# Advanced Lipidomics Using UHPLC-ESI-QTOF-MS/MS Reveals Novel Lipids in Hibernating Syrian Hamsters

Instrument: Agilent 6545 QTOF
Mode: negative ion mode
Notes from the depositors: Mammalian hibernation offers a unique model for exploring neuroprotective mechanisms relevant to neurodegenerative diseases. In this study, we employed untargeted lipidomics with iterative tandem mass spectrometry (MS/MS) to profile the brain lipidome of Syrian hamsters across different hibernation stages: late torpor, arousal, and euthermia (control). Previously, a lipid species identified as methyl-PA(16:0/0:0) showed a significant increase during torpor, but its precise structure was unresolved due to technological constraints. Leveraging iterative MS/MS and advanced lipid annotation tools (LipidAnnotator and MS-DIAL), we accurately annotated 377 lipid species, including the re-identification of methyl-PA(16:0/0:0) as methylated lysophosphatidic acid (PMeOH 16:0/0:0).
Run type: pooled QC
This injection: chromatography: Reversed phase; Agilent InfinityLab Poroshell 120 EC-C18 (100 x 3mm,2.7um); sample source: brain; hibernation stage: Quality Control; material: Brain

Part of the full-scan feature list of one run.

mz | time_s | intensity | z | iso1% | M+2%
901.662 | 701 | 3.3e3 | 1 | 70 | -
673.572 | 701 | 2.2e3 | - | - | -
383.315 | 701 | 1.9e3 | - | - | -
487.254 | 701 | 1.8e3 | - | - | -
877.577 | 701 | 1.5e3 | - | - | -
555.347 | 701 | 1.4e3 | - | - | -
394.317 | 701 | 1.2e3 | - | - | -
1028.579 | 701 | 1.1e3 | - | - | -
633.364 | 701 | 1.1e3 | - | - | -
520.353 | 701 | 1.1e3 | - | - | -
838.556 | 702 | 4.3e3 | 1 | 48 | -
397.331 | 702 | 3.3e3 | 1 | 28 | -
724.579 | 702 | 1.7e3 | - | - | -
102.974 | 702 | 1.3e3 | - | - | -
945.687 | 702 | 1.2e3 | - | - | -
906.664 | 702 | 1.2e3 | - | - | -
412.350 | 702 | 8.7e2 | - | - | -
682.540 | 702 | 8.3e2 | - | - | -
470.278 | 702 | 6.6e3 | - | - | -
884.684 | 702 | 5.9e3 | 1 | 50 | -
827.624 | 702 | 5.3e3 | 1 | 60 | 19
887.657 | 702 | 5.2e3 | 1 | 65 | -
864.572 | 702 | 5.1e3 | 1 | 51 | -
916.618 | 702 | 4.4e3 | 1 | 60 | -
578.550 | 702 | 4.1e3 | 1 | 40 | -
863.682 | 702 | 4.0e3 | 1 | 57 | -
411.277 | 702 | 3.6e3 | - | - | -
888.588 | 702 | 3.0e3 | 1 | 70 | -
946.575 | 702 | 2.4e3 | - | - | -
699.588 | 702 | 2.2e3 | 1 | 64 | -
830.598 | 702 | 1.9e3 | 1 | 57 | -
966.684 | 702 | 1.8e3 | 1 | 75 | -
456.280 | 702 | 1.6e3 | - | - | -
938.654 | 702 | 1.5e3 | 1 | 67 | -
902.590 | 702 | 1.5e3 | - | - | -
927.674 | 702 | 1.4e3 | 1 | 77 | -
468.413 | 702 | 1.1e3 | - | - | -
610.576 | 702 | 1.0e3 | - | - | -
725.572 | 702 | 9.5e2 | - | - | -
646.552 | 702 | 9.5e2 | - | - | -
405.286 | 702 | 9.4e2 | - | - | -
920.648 | 703 | 6.1e3 | 1 | 57 | -
305.022 | 703 | 4.1e3 | - | - | -
521.274 | 703 | 3.5e3 | 1 | 42 | -
983.017 | 703 | 2.9e3 | - | - | -
691.551 | 703 | 2.6e3 | - | - | -
582.368 | 703 | 2.5e3 | 1 | 54 | -
889.695 | 703 | 2.3e3 | 1 | 67 | -
593.019 | 703 | 2.3e3 | - | - | -
297.279 | 703 | 1.9e3 | - | - | -
919.626 | 703 | 1.6e3 | - | - | -
447.269 | 703 | 1.6e3 | - | - | -
403.263 | 703 | 1.5e3 | - | - | -
1002.645 | 703 | 1.4e3 | - | - | -
180.974 | 703 | 1.3e3 | - | - | -
518.384 | 703 | 1.2e3 | - | - | -
393.317 | 703 | 1.1e3 | - | - | -
445.256 | 703 | 9.8e2 | - | - | -
366.269 | 703 | 8.5e2 | - | - | -
270.251 | 703 | 8.5e2 | - | - | -
782.650 | 703 | 6.5e3 | 1 | 47 | -
918.669 | 703 | 4.8e3 | 1 | 63 | -
285.270 | 703 | 4.6e3 | - | - | -
257.238 | 703 | 3.3e3 | - | - | -
924.671 | 703 | 3.1e3 | 1 | 62 | -
934.664 | 703 | 2.8e3 | 1 | 66 | -
411.347 | 703 | 2.8e3 | - | - | -
347.010 | 703 | 2.6e3 | - | - | -
942.634 | 703 | 2.1e3 | 1 | 69 | -
601.342 | 703 | 1.8e3 | - | - | -
501.270 | 703 | 1.8e3 | - | - | -
457.275 | 703 | 1.7e3 | - | - | -
429.013 | 703 | 1.5e3 | - | - | -
655.561 | 703 | 1.5e3 | - | - | -
442.264 | 703 | 1.4e3 | - | - | -
419.238 | 703 | 1.2e3 | - | - | -
1006.676 | 703 | 1.0e3 | - | - | -
676.546 | 703 | 1.0e3 | - | - | -
411.383 | 703 | 9.0e2 | - | - | -
710.504 | 703 | 8.5e2 | - | - | -
529.273 | 703 | 8.5e2 | - | - | -
974.655 | 704 | 5.7e3 | 1 | 46 | -
387.025 | 704 | 5.1e3 | - | - | -
455.278 | 704 | 4.1e3 | - | - | -
425.362 | 704 | 3.7e3 | 1 | 35 | -
469.027 | 704 | 3.4e3 | - | - | -
608.561 | 704 | 2.9e3 | - | - | -
223.021 | 704 | 2.6e3 | - | - | -
659.479 | 704 | 2.3e3 | 1 | 66 | -
668.584 | 704 | 2.1e3 | 1 | 63 | -
878.583 | 704 | 1.9e3 | 1 | 58 | -
483.302 | 704 | 1.6e3 | - | - | -
644.538 | 704 | 1.5e3 | - | - | -
183.004 | 704 | 1.3e3 | - | - | -
412.278 | 704 | 8.5e2 | - | - | -
443.259 | 704 | 3.7e3 | 1 | 30 | -
968.597 | 704 | 2.9e3 | 1 | 53 | -
671.557 | 704 | 2.6e3 | 1 | 54 | -
511.016 | 704 | 2.5e3 | - | - | -
482.298 | 704 | 2.5e3 | - | - | -
471.281 | 704 | 2.0e3 | - | - | -
890.586 | 704 | 1.7e3 | - | - | -
1050.597 | 704 | 1.6e3 | - | - | -
116.972 | 704 | 1.4e3 | - | - | -
939.672 | 704 | 1.4e3 | - | - | -
1057.660 | 704 | 1.4e3 | - | - | -
139.022 | 704 | 1.3e3 | - | - | -
675.022 | 704 | 1.2e3 | - | - | -
665.535 | 704 | 1.2e3 | - | - | -
421.202 | 704 | 1.2e3 | - | - | -
157.122 | 704 | 1.0e3 | - | - | -
668.517 | 704 | 7.8e2 | - | - | -
766.574 | 705 | 2.4e3 | 1 | 48 | -
871.576 | 705 | 2.1e3 | 1 | 78 | -
916.565 | 705 | 2.0e3 | 1 | 58 | -
757.582 | 705 | 1.5e3 | - | - | -
663.521 | 705 | 1.2e3 | - | - | -
697.570 | 705 | 1.0e3 | - | - | -
823.587 | 705 | 8.5e2 | - | - | -
834.562 | 705 | 3.6e3 | - | - | -
519.349 | 705 | 2.4e3 | - | - | -
694.597 | 705 | 1.4e3 | - | - | -
634.577 | 705 | 1.1e3 | - | - | -
801.660 | 705 | 9.8e2 | - | - | -
715.551 | 705 | 9.7e2 | - | - | -
794.650 | 706 | 6.0e3 | 1 | 57 | -
828.653 | 706 | 3.6e3 | 1 | 55 | -
936.674 | 706 | 2.8e3 | 1 | 58 | -
699.478 | 706 | 2.5e3 | 1 | 59 | -
158.974 | 706 | 1.7e3 | - | - | -
945.556 | 706 | 1.6e3 | - | - | -
527.305 | 706 | 8.0e2 | - | - | -
1106.586 | 706 | 6.2e3 | 1 | 49 | 18
904.654 | 706 | 4.6e3 | 1 | 55 | -
863.553 | 706 | 4.0e3 | - | - | -
836.534 | 706 | 3.6e3 | 1 | 65 | -
887.698 | 706 | 3.3e3 | 1 | 33 | -
650.301 | 706 | 3.2e3 | 1 | 41 | -
863.657 | 706 | 3.0e3 | - | - | -
897.591 | 706 | 2.9e3 | 1 | 60 | -
1580.138 | 706 | 2.1e3 | 1 | 87 | -
918.539 | 706 | 2.0e3 | 1 | 53 | -
732.304 | 706 | 2.0e3 | - | - | -
1558.155 | 706 | 1.9e3 | 1 | 88 | -
1188.589 | 706 | 1.9e3 | 1 | 58 | -
568.298 | 706 | 1.8e3 | - | - | -
710.323 | 706 | 1.8e3 | - | - | -
783.597 | 706 | 1.7e3 | - | - | -
628.320 | 706 | 1.6e3 | - | - | -
678.603 | 706 | 1.6e3 | - | - | -
134.893 | 706 | 1.5e3 | - | - | -
808.587 | 706 | 1.4e3 | - | - | -
214.058 | 706 | 1.4e3 | - | - | -
299.258 | 706 | 1.3e3 | - | - | -
1000.541 | 706 | 1.1e3 | - | - | -
959.570 | 706 | 1.1e3 | - | - | -
792.326 | 706 | 1.1e3 | - | - | -
877.564 | 706 | 1.0e3 | - | - | -
1230.577 | 706 | 1.0e3 | - | - | -
685.496 | 707 | 3.3e3 | 1 | 45 | 35
325.310 | 707 | 2.3e3 | - | - | -
884.577 | 707 | 2.1e3 | 1 | 51 | -
565.439 | 707 | 1.6e3 | - | - | -
110.991 | 707 | 1.4e3 | - | - | -
132.922 | 707 | 1.2e3 | - | - | -
808.666 | 707 | 2.6e3 | 1 | 50 | -
312.298 | 707 | 1.7e3 | - | - | -
807.603 | 707 | 1.3e3 | - | - | -
288.030 | 707 | 9.3e2 | - | - | -
970.718 | 708 | 3.6e3 | 1 | 65 | -
667.562 | 708 | 3.4e3 | - | - | -
365.266 | 708 | 3.4e3 | - | - | -
784.548 | 708 | 3.1e3 | 1 | 45 | -
340.329 | 708 | 1.8e3 | - | - | -
829.585 | 708 | 1.5e3 | - | - | -
640.544 | 708 | 1.3e3 | - | - | -
950.687 | 708 | 1.2e3 | - | - | -
205.158 | 708 | 9.8e2 | - | - | -
213.058 | 708 | 6.4e3 | - | - | -
705.506 | 708 | 2.3e3 | - | - | -
922.660 | 708 | 2.2e3 | 1 | 54 | -
102.931 | 708 | 9.8e2 | - | - | -
418.326 | 708 | 8.5e2 | - | - | -
848.638 | 709 | 6.4e3 | - | - | -
875.657 | 709 | 5.0e3 | 1 | 61 | -
856.640 | 709 | 3.4e3 | - | - | -
1056.571 | 709 | 3.4e3 | - | - | -
439.378 | 709 | 3.3e3 | 1 | 32 | -
813.539 | 709 | 3.2e3 | 1 | 46 | -
928.670 | 709 | 3.0e3 | - | - | -
599.344 | 709 | 2.8e3 | - | - | -
900.641 | 709 | 1.9e3 | - | - | -
309.221 | 709 | 1.4e3 | - | - | -
759.573 | 709 | 1.1e3 | - | - | -
171.137 | 709 | 9.8e2 | - | - | -
759.498 | 709 | 9.1e2 | - | - | -
840.572 | 709 | 8.8e2 | - | - | -
1458.126 | 709 | 2.5e3 | 1 | 82 | -
722.635 | 709 | 1.7e3 | - | - | -
784.586 | 709 | 1.5e3 | - | - | -
789.614 | 709 | 1.4e3 | - | - | -
1508.137 | 709 | 1.4e3 | - | - | -
1484.141 | 710 | 2.9e3 | 1 | 101 | 49
943.642 | 710 | 2.0e3 | - | - | -
1506.123 | 710 | 1.7e3 | - | - | -
1578.224 | 710 | 1.7e3 | 1 | 77 | -
944.700 | 710 | 1.0e3 | - | - | -
870.662 | 710 | 3.8e3 | - | - | -
1604.241 | 710 | 2.5e3 | 1 | 88 | 88
1636.230 | 710 | 2.5e3 | 1 | 99 | -
934.664 | 710 | 2.4e3 | - | - | -
916.671 | 710 | 2.1e3 | - | - | -
952.723 | 710 | 2.1e3 | 1 | 66 | -
926.699 | 710 | 1.6e3 | - | - | -
954.618 | 710 | 1.0e3 | - | - | -
668.517 | 710 | 8.7e2 | - | - | -
910.678 | 711 | 6.4e3 | 1 | 45 | -
1102.853 | 711 | 6.1e3 | 1 | 78 | 55
930.597 | 711 | 6.1e3 | 1 | 59 | 23
924.690 | 711 | 6.0e3 | - | - | -
1150.852 | 711 | 5.5e3 | 1 | 76 | 37
1080.901 | 711 | 5.2e3 | 1 | 69 | -
1136.837 | 711 | 5.1e3 | 1 | 76 | 60
1116.868 | 711 | 5.0e3 | 1 | 77 | 50
1164.868 | 711 | 4.5e3 | 1 | 75 | 30
1082.914 | 711 | 4.3e3 | 1 | 63 | -
1598.299 | 711 | 4.0e3 | 1 | 102 | 53
1130.884 | 711 | 4.0e3 | 1 | 85 | 34
906.587 | 711 | 3.5e3 | 1 | 53 | -
1124.835 | 711 | 2.8e3 | 1 | 60 | -
1672.311 | 711 | 2.8e3 | 1 | 113 | 68
898.674 | 711 | 2.8e3 | 1 | 52 | 40
1076.837 | 711 | 2.7e3 | 1 | 72 | -
956.702 | 711 | 2.7e3 | 1 | 69 | -
982.655 | 711 | 2.5e3 | 1 | 48 | -
1646.295 | 711 | 2.5e3 | 1 | 112 | 76
1110.821 | 711 | 2.4e3 | 1 | 59 | -
1090.848 | 711 | 2.3e3 | 1 | 68 | -
1054.885 | 711 | 2.1e3 | 1 | 69 | -
1662.247 | 711 | 2.0e3 | 1 | 106 | 70
1510.155 | 711 | 2.0e3 | 1 | 114 | -
883.664 | 711 | 1.9e3 | - | - | -
964.671 | 711 | 1.8e3 | - | - | -
923.694 | 711 | 1.7e3 | - | - | -
1144.899 | 711 | 1.7e3 | 1 | 79 | -
815.624 | 711 | 1.7e3 | - | - | -
880.572 | 711 | 1.6e3 | 1 | 49 | -
1122.821 | 711 | 1.5e3 | 1 | 79 | -
914.688 | 711 | 1.5e3 | 1 | 59 | -
921.648 | 711 | 1.3e3 | - | - | -
866.614 | 711 | 1.2e3 | 1 | 88 | -
1103.731 | 711 | 2.2e3 | 1 | 57 | -
806.626 | 711 | 2.1e3 | 1 | 66 | -
930.686 | 711 | 1.9e3 | 1 | 58 | -
640.586 | 712 | 3.0e3 | 1 | 41 | -
879.620 | 712 | 2.9e3 | - | - | -
610.576 | 712 | 2.9e3 | 1 | 48 | -
905.637 | 712 | 2.8e3 | - | - | -
1533.140 | 712 | 8.8e2 | - | - | -
904.593 | 712 | 3.3e3 | 1 | 54 | -
962.650 | 712 | 3.0e3 | 1 | 63 | -
916.625 | 712 | 1.0e3 | - | - | -
808.587 | 712 | 9.7e2 | - | - | -
1070.670 | 713 | 5.6e3 | 1 | 68 | 27
1022.672 | 713 | 4.7e3 | 1 | 62 | 25
918.669 | 713 | 3.9e3 | 1 | 46 | -
389.290 | 713 | 2.6e3 | - | - | -
1044.654 | 713 | 2.3e3 | 1 | 64 | -
944.640 | 713 | 1.8e3 | - | - | -
629.491 | 713 | 6.6e3 | 1 | 44 | 40
211.061 | 713 | 6.5e3 | - | - | -
856.686 | 713 | 5.0e3 | 1 | 58 | -
523.330 | 713 | 4.9e3 | 1 | 38 | 24
1000.584 | 713 | 4.8e3 | 1 | 50 | -
319.230 | 713 | 3.1e3 | - | - | -
830.672 | 713 | 2.7e3 | 1 | 53 | -
415.306 | 713 | 2.6e3 | - | - | -
839.554 | 713 | 2.1e3 | - | - | -
1152.672 | 713 | 1.6e3 | - | - | -
852.562 | 713 | 1.3e3 | - | - | -
223.081 | 713 | 1.3e3 | - | - | -
934.569 | 713 | 1.1e3 | - | - | -
417.321 | 714 | 6.1e3 | 1 | 21 | -
303.231 | 714 | 5.9e3 | 1 | 28 | -
850.674 | 714 | 5.9e3 | 1 | 63 | -
285.221 | 714 | 5.9e3 | 1 | 28 | -
419.301 | 714 | 5.6e3 | 1 | 30 | -
752.550 | 714 | 3.8e3 | - | - | -
899.771 | 714 | 3.7e3 | 1 | 75 | -
675.541 | 714 | 3.7e3 | - | - | -
856.606 | 714 | 3.2e3 | - | - | -
689.540 | 714 | 3.1e3 | - | - | -
927.801 | 714 | 3.0e3 | 1 | 69 | -
691.551 | 714 | 2.9e3 | 1 | 47 | -
437.289 | 714 | 2.9e3 | - | - | -
676.543 | 714 | 2.6e3 | - | - | -
843.596 | 714 | 2.4e3 | - | - | -
663.528 | 714 | 2.3e3 | - | - | -
519.368 | 714 | 2.0e3 | - | - | -
1082.585 | 714 | 2.0e3 | - | - | -
455.278 | 714 | 1.9e3 | - | - | -
635.524 | 714 | 1.9e3 | - | - | -
803.643 | 714 | 1.7e3 | - | - | -
696.612 | 714 | 1.5e3 | - | - | -
469.028 | 714 | 1.5e3 | - | - | -
848.807 | 714 | 6.1e3 | 1 | 61 | -
676.598 | 714 | 5.1e3 | 1 | 46 | -
724.518 | 714 | 3.8e3 | 1 | 49 | -
638.573 | 714 | 3.2e3 | - | - | -
593.408 | 714 | 1.9e3 | - | - | -
697.542 | 714 | 1.9e3 | - | - | -
493.338 | 714 | 1.9e3 | - | - | -
740.640 | 714 | 1.8e3 | - | - | -
611.365 | 714 | 1.2e3 | - | - | -
205.159 | 714 | 1.2e3 | - | - | -
724.606 | 714 | 1.1e3 | - | - | -
972.732 | 714 | 1.0e3 | - | - | -
732.576 | 715 | 5.6e3 | 1 | 41 | -
1564.248 | 715 | 4.9e3 | 1 | 92 | 50
636.592 | 715 | 4.1e3 | 1 | 44 | -
1136.678 | 715 | 2.0e3 | 1 | 65 | -
874.821 | 715 | 1.9e3 | - | - | -
877.696 | 715 | 1.2e3 | - | - | -
157.122 | 715 | 1.2e3 | - | - | -
666.602 | 715 | 1.1e3 | - | - | -
533.387 | 715 | 1.1e3 | - | - | -
383.173 | 715 | 1.0e3 | - | - | -
339.325 | 715 | 5.8e3 | - | - | -
618.582 | 715 | 5.3e3 | 1 | 45 | -
972.671 | 715 | 5.0e3 | 1 | 57 | -
1054.675 | 715 | 4.9e3 | 1 | 72 | -
1064.906 | 715 | 4.3e3 | 1 | 76 | 34
1086.858 | 715 | 2.7e3 | 1 | 75 | -
1590.263 | 715 | 2.4e3 | 1 | 87 | -
792.590 | 715 | 2.3e3 | 1 | 58 | -
1100.872 | 715 | 2.1e3 | 1 | 84 | -
1114.695 | 715 | 2.1e3 | - | - | -
1134.857 | 715 | 1.8e3 | 1 | 89 | -
1120.843 | 715 | 1.8e3 | 1 | 76 | -
1114.888 | 715 | 1.6e3 | - | - | -
855.673 | 715 | 1.3e3 | - | - | -
1148.874 | 715 | 1.3e3 | - | - | -
212.063 | 715 | 1.2e3 | - | - | -
1178.665 | 715 | 1.1e3 | - | - | -
1092.937 | 716 | 6.4e3 | 1 | 69 | 25
892.693 | 716 | 5.7e3 | 1 | 55 | 47
896.644 | 716 | 3.1e3 | 1 | 62 | -
890.592 | 716 | 3.1e3 | 1 | 54 | -
769.620 | 716 | 2.3e3 | - | - | -
1006.677 | 716 | 1.9e3 | - | - | -
912.671 | 716 | 1.3e3 | - | - | -
865.578 | 716 | 1.2e3 | - | - | -
408.283 | 716 | 5.6e3 | - | - | -
624.570 | 716 | 4.6e3 | - | - | -
1117.699 | 716 | 3.9e3 | 1 | 59 | -
453.393 | 716 | 3.6e3 | 1 | 33 | -
927.673 | 716 | 3.3e3 | - | - | -
661.539 | 716 | 3.1e3 | 1 | 57 | -
929.649 | 716 | 1.9e3 | - | - | -
809.585 | 716 | 1.9e3 | - | - | -
625.563 | 716 | 1.7e3 | - | - | -
711.436 | 716 | 1.6e3 | - | - | -
553.498 | 717 | 5.8e3 | 1 | 37 | -
695.629 | 717 | 3.9e3 | 1 | 53 | -
931.644 | 717 | 2.0e3 | - | - | -
682.579 | 717 | 5.9e3 | 1 | 34 | -
765.624 | 717 | 4.5e3 | 1 | 58 | -
830.588 | 717 | 3.6e3 | 1 | 53 | -
684.612 | 717 | 2.7e3 | - | - | -
613.361 | 717 | 1.7e3 | - | - | -
1556.243 | 717 | 1.4e3 | 1 | 92 | -
171.138 | 717 | 1.1e3 | - | - | -
964.667 | 718 | 5.7e3 | 1 | 54 | -
1046.670 | 718 | 5.6e3 | 1 | 51 | -
1050.703 | 718 | 5.5e3 | 1 | 62 | -
854.589 | 718 | 4.6e3 | 1 | 52 | -
710.628 | 718 | 4.5e3 | 1 | 46 | -
1084.931 | 718 | 4.3e3 | 1 | 74 | -
986.659 | 718 | 4.1e3 | 1 | 60 | -
1000.736 | 718 | 3.8e3 | 1 | 52 | -
990.682 | 718 | 3.1e3 | 1 | 65 | -
1072.684 | 718 | 2.9e3 | 1 | 63 | -
1078.852 | 718 | 2.6e3 | - | - | -
1056.901 | 718 | 2.6e3 | 1 | 88 | -
959.638 | 718 | 2.4e3 | - | - | -
928.869 | 718 | 2.3e3 | - | - | -
1110.948 | 718 | 2.2e3 | 1 | 77 | -
699.577 | 718 | 2.0e3 | - | - | -
1128.673 | 718 | 1.9e3 | - | - | -
1082.916 | 718 | 1.8e3 | - | - | -
918.639 | 718 | 1.8e3 | - | - | -
900.838 | 718 | 1.7e3 | 1 | 81 | -
1140.864 | 718 | 1.6e3 | - | - | -
853.642 | 718 | 1.5e3 | - | - | -
727.566 | 718 | 1.3e3 | - | - | -
932.612 | 718 | 6.2e3 | 1 | 62 | -
667.515 | 718 | 2.3e3 | 1 | 48 | -
1092.866 | 718 | 2.3e3 | - | - | -
1112.836 | 718 | 2.0e3 | - | - | -
1126.850 | 718 | 1.9e3 | - | - | -
